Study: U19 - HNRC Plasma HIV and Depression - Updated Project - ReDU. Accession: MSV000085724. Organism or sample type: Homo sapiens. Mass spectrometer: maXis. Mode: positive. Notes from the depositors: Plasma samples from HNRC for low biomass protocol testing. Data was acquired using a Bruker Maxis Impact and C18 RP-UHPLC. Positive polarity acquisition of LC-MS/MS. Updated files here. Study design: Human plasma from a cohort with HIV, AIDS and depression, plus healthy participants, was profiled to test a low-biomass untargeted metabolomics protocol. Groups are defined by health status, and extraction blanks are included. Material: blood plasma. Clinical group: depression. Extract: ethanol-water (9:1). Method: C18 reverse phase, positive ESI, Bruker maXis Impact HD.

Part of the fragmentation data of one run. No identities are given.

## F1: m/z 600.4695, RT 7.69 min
Large, > 20 %: [341.3040, 342.3094]
Medium, 5–20 %: [133.0869, 155.0114, 269.1555, 415.2578]
Small, ≤ 5 %: [89.0611]

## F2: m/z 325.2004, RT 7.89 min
Large, > 20 %: [186.2217, 325.2008]
Medium, 5–20 %: [77.0053, 95.0192, 105.0719, 187.2279]

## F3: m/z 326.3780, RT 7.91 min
Large, > 20 %: [186.2221, 326.3777]
Small, ≤ 5 %: [77.0070, 158.9978]

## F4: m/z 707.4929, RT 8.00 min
Large, > 20 %: [707.4918]

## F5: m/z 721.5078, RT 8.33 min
Large, > 20 %: [721.5051]
Small, ≤ 5 %: [565.7700]

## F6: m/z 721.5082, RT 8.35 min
Large, > 20 %: [721.5063]

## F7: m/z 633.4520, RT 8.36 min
Large, > 20 %: [633.4565]
Small, ≤ 5 %: [305.2460, 308.3380, 371.1807, 630.4313, 631.4542]

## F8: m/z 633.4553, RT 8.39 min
Large, > 20 %: [633.4547]
Small, ≤ 5 %: [123.0802, 305.2439, 313.2132, 353.2670, 631.4641]

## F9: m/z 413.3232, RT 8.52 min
Large, > 20 %: [337.2079, 413.3253]
Medium, 5–20 %: [319.1943, 338.2072, 355.2102]
Small, ≤ 5 %: [123.0430, 411.1941]

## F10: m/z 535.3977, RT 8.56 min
Large, > 20 %: [339.2515]
Medium, 5–20 %: [340.2515, 533.3761, 535.3997]

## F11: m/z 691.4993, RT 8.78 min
Large, > 20 %: [691.4987]
Medium, 5–20 %: [184.9040, 513.2986]

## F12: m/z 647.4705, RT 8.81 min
Large, > 20 %: [647.4713]
Small, ≤ 5 %: [166.0949]

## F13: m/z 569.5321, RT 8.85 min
Large, > 20 %: [569.5365]
Medium, 5–20 %: [95.0163, 131.0900, 135.0444, 513.2911, 533.3188, 535.3366, 536.3361]

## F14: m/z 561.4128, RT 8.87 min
Large, > 20 %: [559.1353, 559.4177, 561.4143]
Medium, 5–20 %: [558.3805]
Small, ≤ 5 %: [189.0074]

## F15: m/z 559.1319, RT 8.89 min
Large, > 20 %: [559.1321]
Small, ≤ 5 %: [223.0614, 224.0653, 225.0608, 287.0104, 299.0639, 301.0625, 356.0740, 357.0681, 358.0691]

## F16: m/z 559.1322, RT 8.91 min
Large, > 20 %: [559.1317]
Medium, 5–20 %: [223.0628, 224.0650, 357.0756]
Small, ≤ 5 %: [225.0494, 285.0123, 299.0717, 300.0692, 301.0579, 356.0735]

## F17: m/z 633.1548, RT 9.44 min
Large, > 20 %: [633.1498]
Medium, 5–20 %: [225.0612, 287.0047, 356.0685, 357.0704]
Small, ≤ 5 %: [137.0602, 223.0624, 281.0539, 285.0112, 355.0748]

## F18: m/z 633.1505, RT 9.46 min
Large, > 20 %: [633.1498]
Medium, 5–20 %: [287.0085, 301.0582, 357.0683]
Small, ≤ 5 %: [223.0643, 224.0643, 225.0601, 299.0646, 355.0733, 358.0712]

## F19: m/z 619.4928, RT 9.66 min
Large, > 20 %: [477.9901, 540.0067, 558.0167]
Medium, 5–20 %: [351.9623, 393.9719, 413.9791, 415.9727, 455.9884, 475.9949, 619.4902]

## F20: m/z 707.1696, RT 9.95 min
Large, > 20 %: [707.1686]
Medium, 5–20 %: [355.0719, 357.0689]
Small, ≤ 5 %: [223.0655, 285.0083, 299.0605, 301.0602, 360.0284, 361.0247, 373.1041]

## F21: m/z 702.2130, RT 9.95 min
Large, > 20 %: [223.0634, 285.0089, 299.0616, 355.0709, 356.0707, 359.0303, 371.1020, 429.0878]
Medium, 5–20 %: [281.0506, 357.0667]

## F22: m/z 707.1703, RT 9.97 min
Large, > 20 %: [707.1677]
Medium, 5–20 %: [223.0638, 299.0659, 355.0709, 357.0674]
Small, ≤ 5 %: [300.0630, 301.0584, 356.0696, 358.0701, 361.0285]

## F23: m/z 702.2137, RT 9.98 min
Large, > 20 %: [223.0643, 285.0111, 299.0636, 355.0704, 356.0693, 359.0300, 371.1010, 429.0899]
Medium, 5–20 %: [225.0437, 357.0675]

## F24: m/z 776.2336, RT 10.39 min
Large, > 20 %: [223.0653, 299.0625, 355.0707, 356.0684, 359.0294, 371.1041, 372.0971, 429.0889]
Medium, 5–20 %: [357.0717, 373.0993]

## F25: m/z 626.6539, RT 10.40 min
Large, > 20 %: [623.0336, 624.0350]
Medium, 5–20 %: [393.9696, 477.9958, 478.9882, 541.0087, 542.0094, 559.0162, 625.0381]
Small, ≤ 5 %: [394.9765]

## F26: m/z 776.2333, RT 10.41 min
Large, > 20 %: [223.0646, 299.0636, 355.0706, 356.0713, 357.0698, 359.0305, 371.1008]
Medium, 5–20 %: [281.0530, 285.0101, 429.0877]

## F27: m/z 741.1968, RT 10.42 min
Large, > 20 %: [149.0451, 167.0565, 225.0432, 239.0966, 281.0521, 299.0625, 300.0631, 355.0715, 359.0284, 415.0412]

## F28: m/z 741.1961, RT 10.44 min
Large, > 20 %: [149.0459, 167.0552, 225.0424, 239.0968, 281.0508, 299.0620, 300.0632, 341.0183, 359.0298, 415.0361]

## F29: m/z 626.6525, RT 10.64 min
Large, > 20 %: [623.0306, 624.0336]
Medium, 5–20 %: [223.0656, 331.9512, 355.0756, 540.0206, 541.0090, 625.0343]
Small, ≤ 5 %: [542.0081, 559.0177]

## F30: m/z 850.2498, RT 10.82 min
Large, > 20 %: [223.0648, 299.0620, 355.0712, 356.0714, 357.0680, 359.0299, 371.1024, 429.0891]
Medium, 5–20 %: [281.0517, 285.0117]

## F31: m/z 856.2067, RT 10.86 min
Large, > 20 %: [299.0644, 355.0713, 356.0710, 357.0699, 358.0692, 373.0991, 856.2047]
Medium, 5–20 %: [301.0605, 360.0280, 371.1000]

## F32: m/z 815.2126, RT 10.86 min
Large, > 20 %: [225.0449, 239.0964, 281.0517, 285.0106, 299.0624, 300.0657, 355.0712, 356.0706, 357.0660, 359.0304]

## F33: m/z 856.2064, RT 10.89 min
Large, > 20 %: [224.0674, 285.0113, 299.0587, 355.0707, 356.0720, 357.0690, 358.0676, 373.0991, 431.0900, 856.2059]

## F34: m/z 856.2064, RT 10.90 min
Large, > 20 %: [223.0639, 299.0612, 355.0696, 356.0745, 357.0703, 358.0705, 361.0276, 856.2155]
Medium, 5–20 %: [359.0285, 373.0961]

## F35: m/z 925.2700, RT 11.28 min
Large, > 20 %: [223.0643, 299.0635, 355.0708, 356.0717, 357.0691, 359.0297, 371.1014, 429.0893]
Medium, 5–20 %: [372.1034, 445.1204]

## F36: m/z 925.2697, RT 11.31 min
Large, > 20 %: [223.0633, 299.0637, 355.0703, 356.0717, 359.0292, 371.1006, 429.0888]
Medium, 5–20 %: [285.0108, 357.0687, 372.1016]

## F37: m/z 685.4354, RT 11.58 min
Large, > 20 %: [685.4343]
Small, ≤ 5 %: [80.9488, 117.9595, 175.0340, 231.0627, 235.1265, 253.1019, 295.1566, 321.1652, 683.3449]

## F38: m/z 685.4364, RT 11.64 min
Large, > 20 %: [685.4364]

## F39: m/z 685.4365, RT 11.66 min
Large, > 20 %: [685.4360]

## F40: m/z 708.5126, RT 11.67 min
Large, > 20 %: [495.2663, 496.2690, 551.3301, 552.3342, 607.3911, 608.3929, 663.4531, 664.4553]
Medium, 5–20 %: [439.2049, 665.4563]

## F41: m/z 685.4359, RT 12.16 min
Large, > 20 %: [685.4352]
Medium, 5–20 %: [82.9457, 115.9660, 156.9858, 158.9636, 176.0663, 216.9245]
Small, ≤ 5 %: [80.9495, 205.0440, 226.9497]

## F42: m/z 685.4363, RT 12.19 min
Large, > 20 %: [685.4350]
Medium, 5–20 %: [64.9796, 132.9871, 163.0735, 216.9235]
Small, ≤ 5 %: [158.9669, 218.9186, 226.9512, 361.0318, 683.6356]

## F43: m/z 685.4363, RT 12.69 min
Large, > 20 %: [226.9523, 685.4360]
Medium, 5–20 %: [90.9783, 123.0434, 158.9649, 181.0787, 683.4115]
Small, ≤ 5 %: [209.0825]

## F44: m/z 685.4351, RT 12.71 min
Large, > 20 %: [685.4356]
Medium, 5–20 %: [132.9865, 226.9526]
Small, ≤ 5 %: [90.9772, 158.9646, 181.0756, 216.9196, 237.0951, 315.1978, 646.9734]

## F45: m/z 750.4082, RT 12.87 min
Large, > 20 %: [709.3797, 710.3860, 711.3797]
Medium, 5–20 %: [226.9510, 712.3852]
Small, ≤ 5 %: [189.0549, 209.0836, 216.9275, 390.2644, 713.3892]

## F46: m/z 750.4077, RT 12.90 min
Large, > 20 %: [709.3823, 710.3800, 711.3795, 712.3828]
Medium, 5–20 %: [158.9663, 216.9218, 226.9539]
Small, ≤ 5 %: [176.0700, 279.1189, 693.3361]

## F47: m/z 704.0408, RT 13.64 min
Large, > 20 %: [644.0128, 645.0135]
Medium, 5–20 %: [602.0308, 622.0261, 685.9874]
Small, ≤ 5 %: [84.0795]

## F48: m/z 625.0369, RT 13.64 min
Large, > 20 %: [622.0288]
Medium, 5–20 %: [540.0060, 623.0323]
Small, ≤ 5 %: [393.9721, 455.9890, 475.9950, 477.9896, 558.0181]

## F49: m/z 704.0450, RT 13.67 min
Large, > 20 %: [644.0115]
Medium, 5–20 %: [84.0816, 602.0206, 645.0125]
Small, ≤ 5 %: [83.0224]

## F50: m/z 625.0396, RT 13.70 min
Large, > 20 %: [622.0284]
Medium, 5–20 %: [540.0062, 623.0319]
Small, ≤ 5 %: [393.9714, 455.9879, 475.9944, 477.9896, 558.0173]

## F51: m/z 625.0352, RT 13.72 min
Large, > 20 %: [622.0284]
Medium, 5–20 %: [540.0063, 623.0318]
Small, ≤ 5 %: [393.9711, 455.9864, 475.9949, 477.9894, 558.0168]
